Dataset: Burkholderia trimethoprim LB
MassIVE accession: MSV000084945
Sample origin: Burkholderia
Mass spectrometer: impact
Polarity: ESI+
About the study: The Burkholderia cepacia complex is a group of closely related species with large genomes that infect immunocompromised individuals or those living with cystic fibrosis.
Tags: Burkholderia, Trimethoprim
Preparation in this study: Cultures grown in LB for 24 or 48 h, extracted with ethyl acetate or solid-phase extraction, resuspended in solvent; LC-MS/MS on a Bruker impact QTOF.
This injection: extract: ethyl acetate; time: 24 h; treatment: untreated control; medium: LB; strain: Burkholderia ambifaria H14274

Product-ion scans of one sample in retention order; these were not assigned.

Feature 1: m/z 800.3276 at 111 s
{280.0975, 999}; {540.2122, 243}; {540.7136, 205}; {345.0764, 138}; {410.1542, 89}; {283.1052, 88}; {541.2150, 85}; {363.0880, 65}; {281.1015, 63}; {410.6567, 51};
{605.1919, 42}; {670.7741, 25}; {282.0937, 21}; {261.1248, 20}

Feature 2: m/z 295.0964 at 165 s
{84.9595, 999}; {285.1130, 121}; {249.0944, 117}; {267.1021, 93}; {295.0971, 54}

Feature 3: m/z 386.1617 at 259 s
{264.1018, 999}; {301.0856, 130}; {283.0759, 112}; {319.0966, 98}; {245.1286, 95}; {140.0674, 77}; {265.1057, 62}; {120.0804, 55}

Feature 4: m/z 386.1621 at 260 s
{264.1013, 999}; {301.0855, 139}; {283.0757, 129}; {245.1269, 75}; {265.1033, 61}; {319.0981, 60}; {140.0679, 58}; {154.0731, 48}; {217.1330, 45}; {70.0649, 44}

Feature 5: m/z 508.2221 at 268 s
{267.1103, 999}; {264.1020, 315}; {268.1127, 53}; {386.1624, 25}; {265.1045, 23}; {245.1291, 23}

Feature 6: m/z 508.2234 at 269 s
{267.1103, 999}; {264.1021, 327}; {268.1136, 48}; {386.1620, 32}; {245.1279, 22}; {265.1029, 22}

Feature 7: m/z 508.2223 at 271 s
{267.1106, 999}; {264.1021, 365}; {268.1141, 49}; {245.1285, 35}; {386.1636, 30}; {386.6630, 24}

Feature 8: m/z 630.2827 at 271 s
{264.1022, 999}; {386.1616, 301}; {386.6634, 154}; {265.1052, 65}; {347.1056, 40}; {508.2239, 36}; {387.1653, 26}

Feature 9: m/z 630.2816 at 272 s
{264.1022, 999}; {386.1626, 298}; {386.6645, 128}; {265.1048, 51}; {387.1638, 39}; {508.2244, 30}; {245.1283, 26}; {266.0973, 22}; {508.7254, 20}

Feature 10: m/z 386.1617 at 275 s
{264.1017, 999}; {283.0756, 164}; {301.0865, 123}; {245.1284, 109}; {319.0967, 79}; {265.1038, 69}; {120.0809, 67}; {154.0733, 47}; {228.0807, 46}; {140.0683, 39};
{227.0755, 38}; {160.0525, 32}; {70.0643, 27}

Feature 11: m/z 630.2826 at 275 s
{264.1020, 999}; {386.1622, 308}; {386.6638, 130}; {265.1049, 49}; {387.1657, 31}; {508.2223, 26}; {245.1281, 22}; {389.1726, 22}

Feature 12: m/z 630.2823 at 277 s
{264.1019, 999}; {386.1617, 239}; {386.6633, 111}; {265.1041, 59}; {387.1639, 36}; {245.1274, 24}; {508.2236, 22}

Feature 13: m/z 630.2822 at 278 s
{264.1020, 999}; {386.1626, 260}; {386.6630, 111}; {265.1034, 67}; {347.1053, 50}; {508.2205, 33}; {245.1278, 31}; {266.0995, 27}

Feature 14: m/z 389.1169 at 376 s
{389.1175, 999}; {139.0843, 233}; {238.1039, 103}; {157.0428, 47}; {122.0576, 41}; {170.0554, 36}; {217.0435, 36}

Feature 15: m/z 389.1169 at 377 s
{389.1171, 999}; {139.0837, 189}; {238.1045, 115}; {157.0437, 55}

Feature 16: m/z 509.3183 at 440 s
{282.1674, 999}; {250.1416, 270}; {283.1714, 140}; {250.1144, 38}; {251.1459, 28}

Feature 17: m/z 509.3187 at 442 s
{282.1675, 999}; {250.1416, 291}; {283.1710, 134}; {251.1440, 46}

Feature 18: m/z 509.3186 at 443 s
{282.1675, 999}; {250.1416, 262}; {283.1711, 128}; {251.1439, 39}

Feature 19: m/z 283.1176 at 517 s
{119.0490, 999}; {120.0528, 106}; {91.0542, 105}; {283.1164, 40}; {111.0434, 40}

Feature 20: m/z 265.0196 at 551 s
{178.0057, 999}; {180.0028, 236}; {265.0200, 101}; {179.0083, 99}; {88.0218, 55}

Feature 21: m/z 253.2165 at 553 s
{184.0755, 999}; {173.0835, 472}; {198.0916, 295}; {186.0916, 113}; {199.0984, 97}; {200.1077, 93}; {144.0808, 90}; {212.1071, 63}; {172.0761, 54}; {187.0990, 41}

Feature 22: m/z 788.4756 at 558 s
{278.1509, 999}; {279.1540, 176}; {533.3117, 162}; {534.3157, 59}; {296.1617, 35}

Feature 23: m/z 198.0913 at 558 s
{198.0909, 999}; {183.0676, 421}; {196.0753, 328}; {184.0734, 131}; {154.0652, 99}; {167.0733, 49}; {155.0733, 38}; {168.0798, 33}; {180.0816, 26}; {170.0956, 21};
{156.0792, 17}

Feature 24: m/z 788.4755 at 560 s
{278.1510, 999}; {279.1543, 173}; {533.3119, 158}; {534.3155, 62}; {296.1619, 39}

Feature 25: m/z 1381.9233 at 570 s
{256.1693, 999}; {631.4197, 184}; {257.1730, 170}; {632.4230, 79}

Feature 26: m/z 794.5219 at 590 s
{280.1670, 999}; {281.1702, 175}; {537.3434, 157}; {538.3470, 53}; {298.1773, 43}; {278.1501, 22}

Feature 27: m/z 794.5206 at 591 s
{280.1671, 999}; {537.3427, 185}; {281.1700, 180}; {538.3489, 72}; {298.1781, 45}; {278.1519, 27}

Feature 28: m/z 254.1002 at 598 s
{173.0836, 999}; {184.0758, 267}; {198.0918, 187}; {144.0810, 163}; {186.0910, 132}; {172.0757, 77}; {174.0891, 70}; {212.1077, 53}; {130.0654, 39}; {145.0876, 36};
{200.1074, 35}; {199.0986, 34}; {187.0995, 32}; {185.0812, 23}

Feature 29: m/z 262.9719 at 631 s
{190.0294, 999}; {226.0060, 656}; {262.9723, 620}; {226.9963, 469}; {224.9981, 460}; {192.0265, 422}; {228.0031, 420}; {191.0353, 411}; {260.9751, 408}; {197.9878, 299};
{199.9850, 211}; {155.0605, 169}; {193.0324, 124}; {156.0675, 100}

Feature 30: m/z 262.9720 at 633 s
{190.0294, 999}; {226.0055, 631}; {262.9719, 565}; {228.0021, 433}; {260.9747, 416}; {224.9976, 415}; {226.9966, 401}; {191.0350, 328}; {197.9876, 322}; {192.0262, 314};
{199.9844, 189}; {155.0601, 175}; {156.0675, 91}; {193.0339, 79}

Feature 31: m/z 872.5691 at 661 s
{306.1834, 999}; {589.3760, 190}; {307.1868, 189}; {590.3797, 77}; {324.1942, 41}

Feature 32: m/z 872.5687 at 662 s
{306.1837, 999}; {589.3773, 193}; {307.1872, 188}; {590.3808, 77}; {324.1946, 36}

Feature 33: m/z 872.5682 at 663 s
{306.1833, 999}; {307.1869, 212}; {589.3754, 158}; {590.3785, 63}; {324.1941, 43}

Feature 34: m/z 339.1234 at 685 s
{339.1236, 999}

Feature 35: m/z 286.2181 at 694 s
{286.2192, 999}; {173.0842, 320}; {186.0916, 124}; {174.0882, 75}; {187.0980, 45}; {144.0811, 44}; {200.1075, 22}; {145.0878, 14}; {130.0655, 12}; {160.0759, 11};
{284.2012, 9}; {172.0762, 8}; {188.1042, 7}

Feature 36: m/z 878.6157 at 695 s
{308.1990, 999}; {593.4081, 220}; {309.2024, 192}; {594.4108, 94}; {326.2101, 37}

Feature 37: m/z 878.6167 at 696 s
{308.1985, 999}; {593.4072, 225}; {309.2021, 197}; {594.4095, 89}; {326.2088, 51}

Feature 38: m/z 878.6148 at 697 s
{308.1986, 999}; {593.4059, 208}; {309.2016, 176}; {594.4101, 94}; {326.2085, 55}; {306.1815, 21}

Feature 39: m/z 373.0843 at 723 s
{373.0846, 999}; {136.9311, 44}

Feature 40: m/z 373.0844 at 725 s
{373.0854, 999}; {136.9314, 27}

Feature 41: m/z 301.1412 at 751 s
{301.1413, 999}; {173.0843, 306}; {186.0919, 81}; {174.0884, 44}; {187.0984, 27}; {144.0812, 19}; {200.1067, 13}

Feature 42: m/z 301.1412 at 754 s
{301.1417, 999}; {173.0843, 285}; {186.0916, 80}; {174.0882, 58}; {144.0815, 32}

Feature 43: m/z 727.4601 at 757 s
{727.4594, 999}; {164.0081, 44}; {120.9656, 32}

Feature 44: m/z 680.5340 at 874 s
{353.2655, 999}; {350.2578, 330}; {515.3943, 202}; {354.2693, 181}; {350.7593, 156}; {515.8964, 133}; {231.1429, 69}; {516.3984, 50}; {351.2600, 31}; {115.0860, 21}

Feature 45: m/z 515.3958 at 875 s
{350.2576, 999}; {515.3953, 447}; {231.1432, 446}; {350.7596, 391}; {112.0277, 333}; {223.0486, 245}; {387.2409, 214}; {295.1941, 178}; {131.0012, 162}; {313.2052, 134};
{351.2596, 126}; {331.2171, 84}; {85.1015, 67}; {240.1488, 63}

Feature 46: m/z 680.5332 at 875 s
{353.2658, 999}; {350.2578, 363}; {354.2689, 191}; {515.3945, 185}; {350.7592, 151}; {515.8962, 116}; {231.1427, 68}; {516.3977, 41}; {351.2611, 38}

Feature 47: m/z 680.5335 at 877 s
{353.2658, 999}; {350.2577, 378}; {354.2694, 188}; {515.3954, 173}; {350.7596, 147}; {515.8968, 109}; {231.1427, 69}; {351.2606, 41}; {516.3990, 33}

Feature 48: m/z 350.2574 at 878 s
{350.2582, 999}; {131.0014, 380}; {295.1951, 222}; {313.2053, 163}; {112.0281, 159}; {231.1432, 136}; {331.2180, 123}; {149.0119, 80}; {223.0489, 72}; {296.1982, 55};
{112.9910, 53}; {95.0866, 51}; {314.2094, 38}; {121.0341, 33}

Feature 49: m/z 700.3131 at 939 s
{659.2855, 999}; {660.2891, 348}; {563.5023, 121}; {661.2919, 65}; {656.7773, 26}; {147.1167, 24}; {665.7858, 23}

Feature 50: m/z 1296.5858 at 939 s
{659.2859, 999}; {1296.5823, 482}; {660.2892, 331}; {977.9330, 160}; {977.4305, 158}; {978.4349, 97}; {661.2925, 69}; {1293.0721, 55}; {1293.5791, 41}; {978.9353, 38};
{1294.0779, 25}; {1294.5753, 24}; {659.7867, 21}

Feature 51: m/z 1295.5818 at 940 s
{659.2864, 999}; {1295.5841, 485}; {660.2905, 368}; {977.4360, 148}; {977.9376, 145}; {1293.0770, 107}; {1293.5825, 95}; {978.4379, 87}; {661.2930, 73}; {1292.5776, 50};
{978.9424, 29}; {1293.9163, 25}; {659.7869, 23}; {974.9290, 21}

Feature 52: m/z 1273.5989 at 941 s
{637.3055, 999}; {1273.6014, 347}; {638.3090, 333}; {581.2432, 157}; {639.3124, 63}; {582.2457, 46}

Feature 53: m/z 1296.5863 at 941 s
{659.2864, 999}; {1296.5879, 387}; {660.2902, 350}; {977.9363, 148}; {977.4343, 141}; {978.4385, 87}; {661.2939, 72}; {1293.0762, 58}; {1293.5779, 53}; {1294.5839, 46};
{978.9402, 36}; {1294.0845, 32}; {659.7907, 27}; {1294.2451, 22}

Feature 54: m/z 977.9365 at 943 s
{659.2874, 999}; {977.9374, 810}; {660.2910, 343}; {661.2932, 73}; {974.9293, 61}; {975.4309, 38}; {974.4250, 25}; {975.9294, 24}

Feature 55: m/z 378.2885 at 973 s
{378.2883, 999}; {131.0008, 360}; {112.0283, 240}; {341.2366, 219}; {323.2262, 187}; {359.2473, 124}; {223.0497, 105}; {245.1576, 84}; {149.0121, 79}; {85.1015, 62}

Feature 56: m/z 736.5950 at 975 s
{381.2970, 999}; {378.2890, 217}; {382.3011, 187}; {563.5028, 146}; {557.4426, 129}; {378.7906, 90}; {557.9442, 86}; {564.5069, 60}; {558.4451, 37}; {379.2917, 24};
{245.1584, 21}

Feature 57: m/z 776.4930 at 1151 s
{119.0856, 999}; {776.4925, 332}; {731.4359, 83}; {774.5645, 66}; {120.0881, 66}; {133.0658, 61}; {129.0547, 56}; {111.0440, 52}; {732.4374, 48}; {135.0800, 34};
{91.0534, 32}; {198.9745, 31}

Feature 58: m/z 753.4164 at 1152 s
{753.4157, 999}; {195.0032, 147}; {164.0074, 43}; {120.9663, 34}

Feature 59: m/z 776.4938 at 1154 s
{119.0853, 999}; {776.4922, 313}; {731.4321, 107}; {120.0888, 73}; {111.0438, 66}; {732.4378, 55}; {133.0648, 51}; {129.0541, 46}; {91.0536, 31}; {181.1016, 23};
{205.1065, 23}; {95.0485, 21}

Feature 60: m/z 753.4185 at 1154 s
{753.4161, 999}; {195.0027, 107}; {164.0079, 31}; {120.9664, 26}

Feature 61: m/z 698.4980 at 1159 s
{119.0856, 999}; {698.4977, 173}; {120.0890, 100}; {653.4409, 76}; {129.0546, 63}; {111.0441, 54}; {135.0805, 49}; {91.0542, 34}; {654.4437, 30}; {133.0651, 22}

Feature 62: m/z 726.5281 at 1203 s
{119.0855, 999}; {726.5278, 212}; {120.0887, 91}; {681.4708, 77}; {129.0547, 73}; {135.0804, 59}; {111.0441, 55}; {91.0539, 37}; {682.4730, 32}; {133.0649, 26}

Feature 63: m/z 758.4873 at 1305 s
{119.0863, 999}; {195.0033, 269}; {758.4958, 164}; {713.4252, 135}; {120.0893, 101}; {714.4277, 86}; {133.0651, 53}

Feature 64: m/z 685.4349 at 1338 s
{685.4357, 999}; {115.0870, 79}; {683.5834, 43}; {682.5833, 42}; {70.0653, 22}

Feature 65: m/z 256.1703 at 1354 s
{256.1707, 999}; {173.0846, 846}; {184.0766, 207}; {198.0936, 163}; {144.0818, 135}; {186.0921, 128}; {174.0893, 97}; {172.0768, 69}; {145.0876, 52}

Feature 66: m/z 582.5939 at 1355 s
{282.2810, 999}; {283.2838, 226}; {281.2963, 133}; {299.3066, 84}; {537.5363, 37}
